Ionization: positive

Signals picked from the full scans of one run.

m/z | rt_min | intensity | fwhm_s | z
832.626 | 17.04 | 4.0e1 | 4 | -
504.438 | 17.05 | 1.3e2 | 9 | -
559.461 | 17.05 | 1.2e2 | 11 | -
568.460 | 17.05 | 1.2e2 | 10 | -
498.488 | 17.05 | 9.5e1 | 4 | -
659.499 | 17.05 | 8.9e1 | 6 | -
575.425 | 17.05 | 8.0e1 | 4 | -
570.576 | 17.05 | 6.6e1 | 6 | -
704.525 | 17.05 | 6.2e1 | 16 | -
639.629 | 17.05 | 6.1e1 | 5 | -
663.557 | 17.05 | 5.0e1 | 5 | -
418.317 | 17.05 | 4.6e1 | 5 | -
658.596 | 17.06 | 1.3e2 | 8 | 1
690.650 | 17.06 | 1.2e2 | 4 | -
441.358 | 17.06 | 1.2e2 | 4 | -
533.471 | 17.06 | 1.1e2 | 4 | -
671.557 | 17.06 | 1.1e2 | 5 | -
366.311 | 17.06 | 1.0e2 | 8 | -
760.194 | 17.06 | 9.8e1 | 7 | -
488.399 | 17.06 | 9.7e1 | 4 | -
627.526 | 17.06 | 9.4e1 | 3 | -
600.438 | 17.06 | 6.9e1 | 3 | -
412.371 | 17.06 | 5.2e1 | 3 | -
505.422 | 17.06 | 1.2e2 | 13 | -
685.564 | 17.06 | 9.8e1 | 9 | -
380.318 | 17.06 | 9.3e1 | 6 | -
624.521 | 17.06 | 9.2e1 | 5 | -
371.294 | 17.06 | 8.3e1 | 5 | -
394.328 | 17.06 | 8.0e1 | 9 | -
724.613 | 17.06 | 7.7e1 | 6 | -
666.659 | 17.06 | 7.6e1 | 5 | -
367.302 | 17.06 | 6.7e1 | 8 | -
611.611 | 17.06 | 6.6e1 | 5 | -
716.672 | 17.06 | 6.6e1 | 3 | -
513.500 | 17.06 | 6.0e1 | 4 | -
619.425 | 17.06 | 5.6e1 | 8 | -
427.390 | 17.06 | 5.0e1 | 7 | -
438.377 | 17.07 | 1.4e2 | 17 | -
658.489 | 17.07 | 1.4e2 | 8 | -
599.491 | 17.07 | 1.2e2 | 13 | -
583.574 | 17.07 | 1.1e2 | 9 | -
467.416 | 17.07 | 1.0e2 | 7 | -
470.445 | 17.07 | 8.2e1 | 5 | -
527.528 | 17.07 | 7.3e1 | 4 | -
403.295 | 17.07 | 6.5e1 | 9 | -
103.958 | 17.07 | 3.7e1 | 4 | -
539.511 | 17.08 | 1.3e2 | 16 | -
461.368 | 17.08 | 1.2e2 | 41 | -
451.390 | 17.08 | 1.2e2 | 8 | -
655.554 | 17.08 | 9.5e1 | 4 | -
516.435 | 17.08 | 9.4e1 | 4 | -
513.398 | 17.08 | 8.9e1 | 9 | -
639.512 | 17.08 | 8.3e1 | 7 | -
666.544 | 17.08 | 7.3e1 | 4 | -
413.273 | 17.08 | 5.1e1 | 6 | -
705.502 | 17.08 | 4.9e1 | 6 | -
444.342 | 17.08 | 3.8e1 | 2 | -
463.385 | 17.09 | 1.3e2 | 49 | -
658.607 | 17.09 | 1.2e2 | 12 | -
465.394 | 17.09 | 1.2e2 | 4 | -
527.416 | 17.09 | 1.1e2 | 18 | -
393.309 | 17.09 | 1.1e2 | 48 | -
641.533 | 17.09 | 1.0e2 | 6 | -
689.519 | 17.09 | 7.9e1 | 6 | -
417.301 | 17.09 | 7.9e1 | 7 | -
435.356 | 17.09 | 7.5e1 | 20 | -
471.361 | 17.09 | 7.3e1 | 4 | -
541.534 | 17.09 | 6.8e1 | 14 | -
349.287 | 17.09 | 4.4e1 | 17 | -
512.501 | 17.10 | 1.4e2 | 92 | -
504.432 | 17.10 | 1.4e2 | 5 | -
491.417 | 17.10 | 1.2e2 | 25 | -
597.598 | 17.10 | 1.0e2 | 11 | -
682.595 | 17.10 | 9.7e1 | 6 | -
488.394 | 17.10 | 8.5e1 | 4 | -
426.389 | 17.10 | 7.7e1 | 29 | -
707.478 | 17.10 | 5.0e1 | 3 | -
458.353 | 17.10 | 4.4e1 | 6 | -
674.624 | 17.11 | 1.3e2 | 7 | -
493.430 | 17.11 | 1.3e2 | 4 | -
495.448 | 17.11 | 1.3e2 | 3 | -
699.577 | 17.11 | 1.2e2 | 6 | -
447.351 | 17.11 | 1.1e2 | 38 | -
497.468 | 17.11 | 1.1e2 | 17 | -
513.407 | 17.11 | 1.1e2 | 6 | -
502.414 | 17.11 | 1.0e2 | 32 | -
661.613 | 17.11 | 9.6e1 | 5 | -
474.383 | 17.11 | 8.5e1 | 14 | -
394.332 | 17.11 | 8.4e1 | 5 | -
429.306 | 17.11 | 8.4e1 | 6 | -
395.330 | 17.11 | 7.5e1 | 10 | -
352.297 | 17.11 | 5.4e1 | 7 | -
758.710 | 17.11 | 3.8e1 | 4 | -
498.387 | 17.12 | 1.4e2 | 64 | -
557.446 | 17.12 | 1.4e2 | 36 | -
587.487 | 17.12 | 1.3e2 | 9 | -
686.627 | 17.12 | 1.2e2 | 12 | -
631.568 | 17.12 | 1.2e2 | 3 | -
501.390 | 17.12 | 1.1e2 | 5 | -
525.500 | 17.12 | 1.1e2 | 6 | -
489.398 | 17.12 | 1.1e2 | 3 | -
746.545 | 17.12 | 9.8e1 | 27 | -
437.374 | 17.12 | 9.8e1 | 9 | -
569.561 | 17.12 | 9.3e1 | 10 | -
710.617 | 17.12 | 9.1e1 | 3 | -
484.472 | 17.12 | 8.8e1 | 8 | -
663.631 | 17.12 | 8.7e1 | 7 | -
313.232 | 17.12 | 7.1e1 | 9 | -
612.621 | 17.12 | 6.2e1 | 5 | -
354.288 | 17.12 | 6.0e1 | 4 | -
786.598 | 17.12 | 4.3e1 | 3 | -
613.513 | 17.12 | 1.3e2 | 4 | -
479.414 | 17.12 | 1.2e2 | 10 | -
473.358 | 17.12 | 1.2e2 | 21 | -
673.585 | 17.12 | 1.2e2 | 2 | -
443.321 | 17.12 | 9.7e1 | 4 | -
596.483 | 17.12 | 8.5e1 | 8 | -
470.454 | 17.12 | 7.7e1 | 15 | -
397.332 | 17.12 | 7.7e1 | 8 | -
724.650 | 17.12 | 6.4e1 | 3 | -
575.505 | 17.13 | 1.4e2 | 16 | -
672.613 | 17.13 | 1.2e2 | 7 | -
669.560 | 17.13 | 1.1e2 | 8 | -
511.488 | 17.13 | 1.0e2 | 16 | -
708.668 | 17.13 | 8.5e1 | 5 | -
421.336 | 17.13 | 8.0e1 | 4 | -
533.359 | 17.13 | 7.9e1 | 8 | -
383.325 | 17.13 | 7.1e1 | 27 | -
689.642 | 17.13 | 6.2e1 | 13 | -
349.284 | 17.13 | 4.9e1 | 6 | -
363.293 | 17.13 | 4.7e1 | 3 | -
413.368 | 17.13 | 3.9e1 | 6 | -
640.544 | 17.14 | 1.4e2 | 5 | -
533.461 | 17.14 | 1.4e2 | 9 | -
698.598 | 17.14 | 1.4e2 | 6 | -
530.449 | 17.14 | 1.3e2 | 3 | -
451.383 | 17.14 | 1.2e2 | 30 | -
450.390 | 17.14 | 1.2e2 | 46 | -
459.337 | 17.14 | 1.1e2 | 8 | -
668.578 | 17.14 | 9.7e1 | 5 | -
453.396 | 17.14 | 9.6e1 | 11 | -
718.678 | 17.14 | 8.0e1 | 15 | -
403.290 | 17.14 | 6.7e1 | 8 | -
730.693 | 17.14 | 5.7e1 | 6 | -
472.366 | 17.14 | 5.3e1 | 12 | -
629.531 | 17.15 | 1.4e2 | 7 | -
645.575 | 17.15 | 1.3e2 | 5 | -
575.403 | 17.15 | 7.8e1 | 6 | -
617.451 | 17.15 | 7.1e1 | 6 | -
720.708 | 17.15 | 5.8e1 | 7 | -
490.417 | 17.16 | 1.3e2 | 28 | -
617.552 | 17.16 | 1.3e2 | 17 | -
659.596 | 17.16 | 9.5e1 | 3 | -
439.387 | 17.16 | 9.4e1 | 7 | -
569.448 | 17.16 | 8.6e1 | 7 | -
381.314 | 17.16 | 7.7e1 | 8 | -
744.544 | 17.16 | 7.3e1 | 4 | -
660.469 | 17.16 | 6.4e1 | 5 | -
542.549 | 17.16 | 6.3e1 | 9 | -
433.339 | 17.16 | 5.9e1 | 4 | -
705.675 | 17.16 | 5.2e1 | 5 | -
335.273 | 17.17 | 1.2e2 | 48 | -
498.487 | 17.17 | 1.2e2 | 9 | -
462.390 | 17.17 | 1.0e2 | 19 | -
568.449 | 17.17 | 1.0e2 | 3 | -
425.368 | 17.17 | 9.3e1 | 25 | -
655.555 | 17.17 | 9.2e1 | 3 | -
625.507 | 17.17 | 8.8e1 | 9 | -
540.423 | 17.17 | 8.3e1 | 3 | -
527.521 | 17.17 | 7.8e1 | 6 | -
754.648 | 17.17 | 7.3e1 | 7 | -
513.502 | 17.17 | 6.3e1 | 6 | -
539.407 | 17.17 | 5.6e1 | 5 | -
511.384 | 17.17 | 5.4e1 | 10 | -
589.518 | 17.17 | 1.4e2 | 4 | -
487.368 | 17.17 | 1.3e2 | 24 | -
627.532 | 17.17 | 1.2e2 | 6 | -
511.482 | 17.17 | 1.0e2 | 5 | -
652.655 | 17.17 | 9.4e1 | 5 | -
392.301 | 17.17 | 6.1e1 | 4 | -
382.323 | 17.17 | 5.6e1 | 8 | -
613.502 | 17.18 | 1.2e2 | 5 | -
705.512 | 17.18 | 7.2e1 | 9 | -
533.349 | 17.18 | 6.8e1 | 4 | -
291.249 | 17.18 | 5.3e1 | 17 | -
732.706 | 17.18 | 4.8e1 | 5 | -
500.503 | 17.18 | 4.4e1 | 5 | -
504.428 | 17.19 | 1.4e2 | 4 | -
379.297 | 17.19 | 1.0e2 | 16 | -
420.329 | 17.19 | 1.0e2 | 4 | -
675.643 | 17.19 | 8.8e1 | 4 | -
687.593 | 17.19 | 8.6e1 | 4 | -
611.602 | 17.19 | 8.6e1 | 3 | -
665.648 | 17.19 | 7.8e1 | 5 | -
661.481 | 17.19 | 7.1e1 | 5 | -
434.361 | 17.19 | 6.9e1 | 32 | -
718.689 | 17.19 | 6.5e1 | 9 | -
497.380 | 17.19 | 5.4e1 | 7 | -
645.584 | 17.20 | 1.0e2 | 6 | -
649.625 | 17.20 | 1.0e2 | 6 | -
515.411 | 17.20 | 9.1e1 | 6 | -
685.579 | 17.20 | 9.0e1 | 3 | -
380.318 | 17.20 | 8.6e1 | 16 | -
659.497 | 17.20 | 8.5e1 | 7 | -
706.689 | 17.20 | 7.8e1 | 5 | -
182.190 | 17.20 | 3.9e1 | 16 | -
441.343 | 17.21 | 1.4e2 | 13 | -
478.417 | 17.21 | 1.4e2 | 8 | -
712.606 | 17.21 | 1.1e2 | 21 | -
747.524 | 17.21 | 1.1e2 | 5 | -
616.449 | 17.21 | 9.7e1 | 27 | -
667.553 | 17.21 | 8.1e1 | 4 | -
514.519 | 17.21 | 4.9e1 | 8 | -
369.311 | 17.21 | 4.6e1 | 5 | -
331.203 | 17.21 | 3.7e1 | 11 | -
567.548 | 17.22 | 1.4e2 | 15 | -
637.619 | 17.22 | 1.1e2 | 12 | -
731.472 | 17.22 | 1.1e2 | 7 | -
680.469 | 17.22 | 1.1e2 | 6 | -
453.404 | 17.22 | 9.5e1 | 5 | -
422.364 | 17.22 | 8.4e1 | 4 | -
421.333 | 17.22 | 7.5e1 | 6 | -
745.576 | 17.22 | 5.9e1 | 5 | -
402.282 | 17.22 | 5.2e1 | 3 | -
358.256 | 17.22 | 4.5e1 | 10 | -
584.485 | 17.23 | 1.3e2 | 20 | -
698.588 | 17.23 | 1.2e2 | 3 | -
731.480 | 17.23 | 1.0e2 | 4 | -
489.399 | 17.23 | 1.0e2 | 9 | -
407.327 | 17.23 | 9.8e1 | 30 | -
685.410 | 17.23 | 8.2e1 | 3 | -
527.518 | 17.23 | 7.0e1 | 5 | -
736.519 | 17.23 | 5.8e1 | 6 | -
802.606 | 17.23 | 5.0e1 | 5 | -
291.246 | 17.23 | 4.4e1 | 3 | -
530.440 | 17.23 | 1.4e2 | 6 | -
563.515 | 17.23 | 1.3e2 | 4 | -
655.545 | 17.23 | 1.1e2 | 4 | -
661.614 | 17.23 | 1.0e2 | 17 | -
702.664 | 17.23 | 9.4e1 | 19 | -
725.600 | 17.23 | 6.1e1 | 6 | -
730.693 | 17.23 | 5.7e1 | 3 | -
384.337 | 17.23 | 4.0e1 | 4 | -
543.435 | 17.24 | 1.4e2 | 24 | -
670.588 | 17.24 | 1.4e2 | 5 | -
672.613 | 17.24 | 1.3e2 | 4 | -
481.430 | 17.24 | 1.2e2 | 10 | -
623.599 | 17.24 | 1.1e2 | 4 | -
366.314 | 17.24 | 1.1e2 | 18 | -
501.399 | 17.24 | 9.5e1 | 15 | -
498.493 | 17.24 | 8.7e1 | 15 | -
704.509 | 17.24 | 6.4e1 | 6 | -
716.533 | 17.24 | 6.3e1 | 5 | -
513.514 | 17.24 | 6.2e1 | 8 | -
609.589 | 17.25 | 1.3e2 | 9 | -
688.644 | 17.25 | 1.2e2 | 12 | -
451.387 | 17.25 | 1.1e2 | 5 | -
568.457 | 17.25 | 1.1e2 | 7 | -
415.295 | 17.25 | 1.1e2 | 11 | 1
511.480 | 17.25 | 1.1e2 | 4 | -
488.390 | 17.25 | 1.0e2 | 8 | -
436.373 | 17.25 | 9.5e1 | 17 | -
408.347 | 17.25 | 9.3e1 | 19 | -
411.350 | 17.25 | 8.3e1 | 22 | -
457.340 | 17.25 | 6.3e1 | 11 | -
800.631 | 17.25 | 5.4e1 | 4 | -
686.615 | 17.26 | 1.4e2 | 11 | -
699.585 | 17.26 | 1.3e2 | 8 | -
273.163 | 17.26 | 1.2e2 | 20 | -
513.403 | 17.26 | 1.0e2 | 12 | -
399.304 | 17.26 | 8.4e1 | 8 | -
486.386 | 17.26 | 8.2e1 | 18 | -
666.548 | 17.26 | 7.5e1 | 3 | -
398.357 | 17.26 | 5.3e1 | 9 | -
427.382 | 17.26 | 5.0e1 | 4 | -
527.416 | 17.27 | 1.3e2 | 11 | -
640.542 | 17.27 | 1.3e2 | 5 | -
688.637 | 17.27 | 1.3e2 | 7 | -
649.607 | 17.27 | 1.2e2 | 11 | -
459.339 | 17.27 | 1.1e2 | 3 | -
714.649 | 17.27 | 8.2e1 | 2 | -
417.308 | 17.27 | 7.5e1 | 13 | -
659.490 | 17.27 | 7.4e1 | 6 | -
435.359 | 17.27 | 7.1e1 | 10 | -
625.625 | 17.27 | 6.5e1 | 4 | -
598.603 | 17.27 | 5.8e1 | 7 | -
612.622 | 17.27 | 5.2e1 | 6 | -
706.500 | 17.27 | 4.2e1 | 3 | -
611.170 | 17.27 | 4.2e1 | 4 | -
773.590 | 17.27 | 3.5e1 | 4 | -
690.655 | 17.28 | 1.2e2 | 21 | -
657.555 | 17.28 | 1.2e2 | 10 | -
585.474 | 17.28 | 1.1e2 | 6 | -
514.411 | 17.28 | 8.3e1 | 6 | -
555.552 | 17.28 | 7.1e1 | 10 | -
354.281 | 17.28 | 6.9e1 | 21 | -
384.342 | 17.28 | 3.8e1 | 4 | -
619.567 | 17.28 | 1.4e2 | 4 | -
575.514 | 17.28 | 1.3e2 | 14 | -
692.674 | 17.28 | 1.0e2 | 12 | -
515.407 | 17.28 | 9.3e1 | 6 | -
405.311 | 17.28 | 8.7e1 | 21 | -
397.331 | 17.28 | 8.4e1 | 8 | -
422.360 | 17.28 | 8.3e1 | 17 | -
313.234 | 17.28 | 7.1e1 | 4 | -
456.437 | 17.28 | 6.5e1 | 11 | -
782.641 | 17.28 | 6.1e1 | 6 | -
406.328 | 17.28 | 5.7e1 | 11 | -
587.498 | 17.29 | 1.3e2 | 5 | -
394.334 | 17.29 | 8.9e1 | 4 | -
556.560 | 17.29 | 7.4e1 | 9 | -
716.677 | 17.29 | 7.1e1 | 11 | -
665.658 | 17.29 | 6.5e1 | 5 | -
368.301 | 17.29 | 5.5e1 | 5 | -
512.399 | 17.30 | 1.3e2 | 43 | -
654.566 | 17.30 | 1.3e2 | 7 | -
443.327 | 17.30 | 9.7e1 | 4 | -
688.176 | 17.30 | 8.0e1 | 9 | -
701.206 | 17.30 | 5.8e1 | 5 | 3
720.711 | 17.30 | 5.4e1 | 10 | -
703.664 | 17.30 | 4.5e1 | 4 | -
896.707 | 17.30 | 3.7e1 | 3 | -
459.336 | 17.31 | 1.0e2 | 3 | -
395.330 | 17.31 | 7.9e1 | 7 | -
754.648 | 17.31 | 7.3e1 | 3 | -
833.222 | 17.31 | 5.5e1 | 6 | -
571.456 | 17.32 | 1.4e2 | 13 | -
429.309 | 17.32 | 1.0e2 | 20 | -
569.446 | 17.32 | 9.7e1 | 4 | -
597.595 | 17.32 | 8.7e1 | 9 | -
718.699 | 17.32 | 8.4e1 | 4 | -
699.201 | 17.33 | 1.3e2 | 9 | -
700.197 | 17.33 | 1.1e2 | 8 | -
599.497 | 17.33 | 1.1e2 | 11 | -
651.638 | 17.33 | 9.5e1 | 7 | -
392.299 | 17.33 | 5.8e1 | 4 | -
673.496 | 17.33 | 5.2e1 | 2 | -
719.509 | 17.33 | 5.1e1 | 5 | -
444.341 | 17.33 | 5.0e1 | 6 | -
586.509 | 17.34 | 1.4e2 | 4 | -
539.519 | 17.34 | 1.3e2 | 5 | -
706.680 | 17.34 | 6.9e1 | 3 | -
525.395 | 17.34 | 6.4e1 | 7 | -
584.593 | 17.34 | 5.8e1 | 6 | -
507.446 | 17.34 | 1.4e2 | 21 | -
643.545 | 17.34 | 1.1e2 | 3 | -
726.629 | 17.34 | 1.0e2 | 10 | -
471.354 | 17.34 | 7.4e1 | 10 | -
732.690 | 17.34 | 6.1e1 | 4 | -
998.259 | 17.34 | 4.4e1 | 5 | -
553.518 | 17.35 | 1.4e2 | 4 | -
698.600 | 17.35 | 1.2e2 | 7 | -
555.443 | 17.35 | 9.3e1 | 5 | -
486.379 | 17.35 | 8.1e1 | 8 | -
421.339 | 17.35 | 7.6e1 | 10 | -
790.582 | 17.35 | 5.9e1 | 5 | -
547.371 | 17.35 | 5.7e1 | 5 | -
513.510 | 17.35 | 5.5e1 | 9 | -
336.283 | 17.35 | 4.9e1 | 5 | -
516.432 | 17.36 | 1.2e2 | 40 | -
647.593 | 17.36 | 1.1e2 | 11 | -
678.662 | 17.36 | 1.1e2 | 6 | 1
641.548 | 17.36 | 1.1e2 | 6 | -
415.291 | 17.36 | 9.4e1 | 11 | -
659.503 | 17.36 | 8.9e1 | 4 | -
460.370 | 17.36 | 8.0e1 | 3 | -
740.632 | 17.36 | 7.9e1 | 6 | -
669.577 | 17.36 | 7.7e1 | 5 | -
695.566 | 17.36 | 7.3e1 | 5 | -
663.439 | 17.36 | 7.0e1 | 12 | -
612.153 | 17.36 | 6.3e1 | 4 | -
687.637 | 17.36 | 6.0e1 | 4 | -
775.574 | 17.36 | 5.1e1 | 4 | -
432.347 | 17.36 | 5.0e1 | 5 | -
999.249 | 17.36 | 4.8e1 | 6 | -
485.378 | 17.37 | 1.4e2 | 6 | -
585.483 | 17.37 | 1.2e2 | 6 | -
544.470 | 17.37 | 1.2e2 | 5 | -
477.401 | 17.37 | 1.2e2 | 47 | -
631.569 | 17.37 | 1.2e2 | 9 | -
712.599 | 17.37 | 1.2e2 | 7 | -
904.665 | 17.37 | 1.2e2 | 6 | 1
459.341 | 17.37 | 1.1e2 | 8 | -
443.323 | 17.37 | 9.4e1 | 9 | -
423.341 | 17.37 | 8.7e1 | 4 | -
666.668 | 17.37 | 8.4e1 | 3 | -
405.306 | 17.37 | 8.1e1 | 29 | -
909.621 | 17.37 | 7.9e1 | 5 | -
918.684 | 17.37 | 7.4e1 | 9 | -
583.589 | 17.37 | 7.3e1 | 4 | -
541.534 | 17.37 | 6.5e1 | 10 | -
382.332 | 17.37 | 4.8e1 | 7 | -
195.122 | 17.37 | 3.7e1 | 5 | -
612.516 | 17.38 | 1.4e2 | 5 | -
505.431 | 17.38 | 1.3e2 | 26 | -
408.353 | 17.38 | 1.0e2 | 7 | -
865.595 | 17.38 | 9.7e1 | 3 | -
688.517 | 17.38 | 8.6e1 | 4 | -
832.208 | 17.38 | 7.8e1 | 32 | -
697.588 | 17.38 | 7.7e1 | 7 | -
